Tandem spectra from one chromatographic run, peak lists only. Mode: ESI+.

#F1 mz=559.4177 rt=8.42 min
1. 559.420 / 100
2. 557.368 / 11

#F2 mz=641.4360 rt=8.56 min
1. 641.438 / 100
2. 639.393 / 2
3. 638.422 / 2
4. 563.376 / 1
5. 337.106 / 6
6. 326.200 / 1
7. 325.200 / 6
8. 305.157 / 2
9. 117.094 / 1

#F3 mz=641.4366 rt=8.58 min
1. 641.435 / 100
2. 639.889 / 1
3. 639.438 / 2
4. 639.389 / 3
5. 638.918 / 1
6. 638.424 / 2
7. 621.425 / 1
8. 505.341 / 1
9. 447.296 / 1
10. 337.105 / 4
11. 326.194 / 1
12. 325.203 / 3
13. 186.124 / 1
14. 175.134 / 1

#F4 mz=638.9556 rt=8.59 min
1. 636.431 / 15
2. 635.477 / 15
3. 635.416 / 15
4. 447.289 / 20
5. 389.266 / 19
6. 337.106 / 57
7. 325.199 / 100
8. 117.091 / 19

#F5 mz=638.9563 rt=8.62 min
1. 637.392 / 24
2. 635.407 / 19
3. 621.423 / 24
4. 563.380 / 32
5. 505.332 / 21
6. 448.304 / 19
7. 337.106 / 68
8. 325.201 / 100
9. 305.161 / 23
10. 117.090 / 19

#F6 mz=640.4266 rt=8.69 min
1. 640.427 / 100
2. 638.400 / 5
3. 637.409 / 5
4. 337.110 / 10
5. 326.202 / 6
6. 325.199 / 10
7. 305.160 / 7

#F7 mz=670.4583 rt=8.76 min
1. 670.457 / 100
2. 668.526 / 2
3. 667.511 / 4
4. 667.408 / 3
5. 563.381 / 1
6. 561.358 / 1
7. 505.343 / 1
8. 390.260 / 1
9. 365.141 / 3
10. 325.200 / 1
11. 255.163 / 1
12. 117.092 / 2

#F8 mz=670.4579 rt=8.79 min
1. 670.458 / 100
2. 668.517 / 1
3. 668.424 / 2
4. 667.511 / 2
5. 667.403 / 2
6. 505.335 / 1
7. 447.302 / 1
8. 389.255 / 1
9. 365.139 / 1
10. 355.290 / 1
11. 337.107 / 1
12. 331.210 / 1
13. 233.172 / 1
14. 186.122 / 1
15. 175.136 / 1
16. 117.091 / 1

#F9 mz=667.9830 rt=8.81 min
1. 666.464 / 37
2. 665.480 / 87
3. 665.432 / 49
4. 664.455 / 100
5. 621.433 / 44
6. 505.336 / 75
7. 389.253 / 56
8. 365.133 / 80
9. 337.104 / 50
10. 313.205 / 49
11. 175.133 / 49
12. 157.103 / 67
13. 117.093 / 76
14. 99.084 / 37

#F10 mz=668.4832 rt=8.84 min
1. 666.748 / 81
2. 666.478 / 44
3. 665.500 / 94
4. 665.473 / 55
5. 665.401 / 46
6. 621.421 / 49
7. 505.344 / 46
8. 447.296 / 79
9. 407.213 / 43
10. 389.251 / 71
11. 365.137 / 68
12. 325.194 / 63
13. 233.177 / 59
14. 175.131 / 100
15. 117.091 / 62

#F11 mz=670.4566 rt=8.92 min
1. 670.456 / 100
2. 668.945 / 6
3. 668.523 / 4
4. 668.406 / 7
5. 667.964 / 4
6. 667.518 / 5
7. 667.454 / 6
8. 667.409 / 6
9. 667.088 / 4
10. 365.137 / 6
11. 325.199 / 6
12. 197.011 / 4
13. 115.079 / 4

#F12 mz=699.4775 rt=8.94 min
1. 699.478 / 100
2. 697.446 / 2
3. 696.950 / 2
4. 505.332 / 2
5. 460.324 / 1
6. 312.299 / 2
7. 117.091 / 4

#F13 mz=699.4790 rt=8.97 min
1. 699.479 / 100
2. 697.966 / 1
3. 697.469 / 2
4. 696.469 / 1
5. 621.409 / 1
6. 563.376 / 1
7. 505.334 / 1
8. 448.297 / 1
9. 447.287 / 1
10. 389.257 / 1
11. 349.184 / 1
12. 233.177 / 1
13. 186.128 / 1
14. 175.134 / 2
15. 157.106 / 1
16. 143.109 / 1
17. 117.090 / 2

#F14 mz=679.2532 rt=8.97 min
1. 677.502 / 1
2. 677.437 / 2
3. 676.457 / 2
4. 367.140 / 3
5. 366.142 / 22
6. 365.137 / 100
7. 365.058 / 2
8. 339.112 / 2
9. 338.107 / 12
10. 337.106 / 53
11. 233.179 / 3
12. 175.134 / 4
13. 157.124 / 3
14. 137.108 / 2
15. 117.090 / 4
16. 115.075 / 2
17. 108.087 / 5
18. 99.081 / 1
19. 87.045 / 2

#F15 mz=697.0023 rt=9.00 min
1. 695.490 / 41
2. 695.449 / 46
3. 693.464 / 58
4. 621.421 / 81
5. 563.393 / 40
6. 505.338 / 85
7. 447.288 / 73
8. 389.247 / 87
9. 349.188 / 37
10. 313.203 / 33
11. 312.304 / 33
12. 233.181 / 39
13. 215.149 / 41
14. 186.128 / 45
15. 175.136 / 61
16. 157.105 / 56
17. 117.090 / 100
18. 115.077 / 62

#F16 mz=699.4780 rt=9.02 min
1. 699.478 / 100
2. 697.465 / 1
3. 696.965 / 1
4. 696.461 / 1
5. 679.461 / 1
6. 621.419 / 1
7. 564.373 / 1
8. 563.381 / 1
9. 505.345 / 1
10. 447.293 / 1
11. 389.253 / 1
12. 384.327 / 1
13. 371.234 / 1
14. 331.204 / 1
15. 186.127 / 1
16. 175.135 / 1
17. 157.106 / 1
18. 117.088 / 1

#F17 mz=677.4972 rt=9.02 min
1. 675.485 / 2
2. 675.444 / 2
3. 674.493 / 2
4. 367.270 / 1
5. 367.142 / 2
6. 366.142 / 21
7. 365.138 / 100
8. 338.109 / 11
9. 337.105 / 48
10. 233.175 / 3
11. 215.162 / 1
12. 175.133 / 4
13. 157.123 / 4
14. 137.106 / 2
15. 117.092 / 7
16. 115.076 / 3
17. 108.086 / 3
18. 101.097 / 1
19. 99.081 / 2
20. 87.043 / 3

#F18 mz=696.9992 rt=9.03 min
1. 695.446 / 35
2. 694.433 / 25
3. 693.458 / 48
4. 679.465 / 40
5. 665.602 / 28
6. 622.426 / 23
7. 563.377 / 37
8. 505.344 / 30
9. 447.290 / 44
10. 401.357 / 48
11. 389.253 / 42
12. 384.327 / 100
13. 371.243 / 23
14. 337.104 / 35
15. 186.124 / 31
16. 175.133 / 68
17. 117.091 / 31
18. 115.077 / 29

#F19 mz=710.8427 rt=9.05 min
1. 708.451 / 4
2. 707.492 / 9
3. 707.394 / 4
4. 621.417 / 5
5. 447.289 / 4
6. 367.140 / 7
7. 366.139 / 37
8. 365.137 / 100
9. 337.105 / 7
10. 233.174 / 4
11. 195.148 / 4
12. 186.121 / 4
13. 175.133 / 10
14. 137.106 / 4
15. 117.090 / 8
16. 108.088 / 11
17. 99.082 / 5
18. 87.041 / 4

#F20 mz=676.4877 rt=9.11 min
1. 674.489 / 2
2. 673.501 / 3
3. 645.632 / 5
4. 381.387 / 3
5. 367.145 / 2
6. 366.143 / 18
7. 365.137 / 100
8. 364.381 / 1
9. 338.107 / 7
10. 337.105 / 48
11. 337.050 / 1
12. 243.100 / 1
13. 233.172 / 1
14. 175.136 / 1
15. 157.122 / 1
16. 117.092 / 3
17. 115.074 / 3
18. 108.085 / 2
19. 87.044 / 2

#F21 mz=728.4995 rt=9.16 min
1. 728.500 / 100
2. 726.829 / 2
3. 726.501 / 6
4. 726.167 / 11
5. 725.972 / 1
6. 725.833 / 14
7. 725.598 / 1
8. 725.493 / 9
9. 725.406 / 1
10. 724.969 / 3
11. 621.425 / 1
12. 563.378 / 2
13. 506.341 / 1
14. 447.294 / 2
15. 389.255 / 2
16. 365.139 / 1
17. 337.104 / 1
18. 331.213 / 1
19. 313.194 / 1
20. 186.121 / 1
21. 175.132 / 1
22. 117.094 / 1

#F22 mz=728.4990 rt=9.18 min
1. 728.499 / 100
2. 726.842 / 2
3. 726.502 / 4
4. 726.168 / 5
5. 725.983 / 1
6. 725.832 / 7
7. 725.496 / 7
8. 724.970 / 1
9. 679.459 / 1
10. 621.418 / 1
11. 563.380 / 1
12. 561.366 / 1
13. 505.336 / 2
14. 447.296 / 1
15. 389.249 / 1
16. 331.208 / 1
17. 233.173 / 1
18. 215.147 / 1
19. 186.125 / 1
20. 175.132 / 2
21. 157.104 / 1
22. 117.091 / 1

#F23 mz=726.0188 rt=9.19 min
1. 724.468 / 90
2. 724.403 / 23
3. 723.601 / 25
4. 723.386 / 69
5. 722.596 / 20
6. 680.468 / 32
7. 679.462 / 40
8. 622.422 / 36
9. 621.419 / 53
10. 564.389 / 34
11. 563.378 / 42
12. 506.334 / 24
13. 505.334 / 100
14. 448.300 / 21
15. 447.291 / 89
16. 389.251 / 53
17. 215.146 / 27
18. 186.127 / 46
19. 175.133 / 33
20. 157.100 / 27
21. 117.092 / 69
22. 99.080 / 22

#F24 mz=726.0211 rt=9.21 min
1. 724.471 / 58
2. 724.403 / 32
3. 723.606 / 29
4. 723.397 / 45
5. 679.460 / 51
6. 621.417 / 49
7. 563.379 / 55
8. 505.335 / 51
9. 447.291 / 100
10. 429.276 / 22
11. 389.246 / 69
12. 337.103 / 52
13. 331.209 / 24
14. 313.196 / 25
15. 273.190 / 25
16. 255.159 / 23
17. 233.176 / 34
18. 175.137 / 81
19. 157.127 / 25
20. 157.105 / 57
21. 117.093 / 63
22. 115.076 / 24

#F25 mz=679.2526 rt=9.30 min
1. 677.464 / 3
2. 677.410 / 2
3. 645.640 / 1
4. 381.380 / 1
5. 367.145 / 3
6. 366.141 / 21
7. 365.138 / 100
8. 339.108 / 2
9. 338.105 / 9
10. 337.106 / 50

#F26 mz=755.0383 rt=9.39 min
1. 751.521 / 35
2. 738.495 / 39
3. 737.511 / 33
4. 680.466 / 37
5. 679.461 / 68
6. 622.426 / 37
7. 621.422 / 67
8. 564.380 / 42
9. 563.370 / 96
10. 505.342 / 54
11. 448.299 / 29
12. 447.297 / 97
13. 390.261 / 27
14. 389.250 / 77
15. 338.104 / 25
16. 313.204 / 52
17. 233.176 / 53
18. 186.124 / 39
19. 175.133 / 100
20. 157.104 / 59
21. 117.091 / 83
22. 115.077 / 29

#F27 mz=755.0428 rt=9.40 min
1. 737.502 / 48
2. 680.469 / 26
3. 679.459 / 57
4. 621.419 / 54
5. 619.400 / 24
6. 564.384 / 30
7. 563.376 / 30
8. 505.335 / 81
9. 448.293 / 35
10. 447.292 / 100
11. 445.237 / 32
12. 390.243 / 20
13. 389.256 / 28
14. 387.232 / 23
15. 331.212 / 33
16. 233.181 / 32
17. 215.149 / 29
18. 186.128 / 39
19. 175.131 / 49
20. 157.106 / 37
21. 117.090 / 48
22. 115.075 / 23

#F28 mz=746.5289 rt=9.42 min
1. 737.504 / 36
2. 680.466 / 24
3. 679.461 / 41
4. 621.419 / 70
5. 563.378 / 77
6. 561.360 / 23
7. 505.335 / 71
8. 503.319 / 26
9. 448.297 / 24
10. 447.294 / 96
11. 429.279 / 22
12. 389.253 / 100
13. 371.240 / 23
14. 331.210 / 39
15. 313.200 / 32
16. 233.178 / 37
17. 186.125 / 35
18. 175.133 / 64
19. 157.120 / 24
20. 157.104 / 39
21. 117.092 / 74
22. 115.075 / 41

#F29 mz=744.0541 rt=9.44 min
1. 737.507 / 46
2. 679.464 / 55
3. 622.424 / 25
4. 621.419 / 67
5. 563.379 / 79
6. 505.336 / 96
7. 503.320 / 23
8. 448.295 / 21
9. 447.294 / 100
10. 445.281 / 30
11. 389.251 / 96
12. 387.235 / 39
13. 331.208 / 34
14. 313.201 / 30
15. 233.175 / 39
16. 186.124 / 31
17. 175.135 / 56
18. 157.122 / 33
19. 157.104 / 28
20. 117.091 / 61
21. 115.075 / 59
22. 99.080 / 23

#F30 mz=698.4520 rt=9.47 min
1. 698.452 / 100
2. 695.476 / 3
3. 675.958 / 3
4. 675.441 / 6
5. 384.334 / 5
6. 337.107 / 4

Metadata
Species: Homo sapiens
Instrument: maXis
Study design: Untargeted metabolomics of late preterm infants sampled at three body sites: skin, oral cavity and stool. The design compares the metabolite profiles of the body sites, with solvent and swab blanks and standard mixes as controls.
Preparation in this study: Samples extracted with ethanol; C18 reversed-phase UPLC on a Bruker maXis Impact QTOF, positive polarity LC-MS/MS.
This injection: method: C18 RP-UPLC maXis Impact positive mode; material: skin swab; clinical group: healthy late preterm infant
Accession: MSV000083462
